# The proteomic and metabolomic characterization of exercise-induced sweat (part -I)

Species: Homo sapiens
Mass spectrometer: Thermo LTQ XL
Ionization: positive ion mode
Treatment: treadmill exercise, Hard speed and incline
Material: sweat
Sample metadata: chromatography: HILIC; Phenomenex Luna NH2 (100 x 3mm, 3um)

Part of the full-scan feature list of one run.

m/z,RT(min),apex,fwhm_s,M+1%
90.091,6.09,2.0e5,62,-
124.086,6.10,1.4e5,4,-
115.086,6.18,1.9e5,13,-
60.057,6.19,3.2e5,36,-
72.081,6.20,1.8e5,17,-
86.096,6.21,1.6e5,26,-
124.087,6.22,1.5e5,5,-
139.119,6.22,1.6e5,7,-
297.071,6.24,2.0e5,1,-
186.869,6.24,1.4e5,1,-
186.888,6.25,1.7e5,2,-
75.100,6.28,1.4e5,8,-
198.085,6.30,7.1e5,3,-
351.196,6.31,1.9e5,2,-
176.103,6.31,1.4e7,2,6
159.076,6.31,2.3e6,2,-
76.039,6.32,1.4e5,2,-
139.119,6.35,1.4e5,1,-
87.091,6.36,2.5e5,8,-
186.871,6.36,1.9e5,1,-
115.086,6.39,1.9e5,3,-
124.086,6.40,1.4e5,3,-
168.076,6.43,1.9e5,1,-
154.074,6.44,3.6e6,2,-
148.060,6.44,4.1e6,2,6
130.050,6.44,2.6e5,2,-
136.063,6.44,1.9e5,2,-
86.096,6.46,1.9e5,3,-
75.100,6.46,1.5e5,10,-
173.092,6.46,1.4e5,4,-
72.081,6.48,1.4e5,3,-
156.077,6.50,6.9e6,4,-
157.080,6.51,4.9e5,4,-
110.071,6.51,2.3e5,4,-
164.084,6.52,1.4e5,1,-
165.088,6.52,3.0e6,4,-
72.081,6.56,1.7e5,10,-
134.045,6.59,8.5e5,2,-
139.055,6.59,5.6e5,2,-
139.119,6.63,1.8e5,4,-
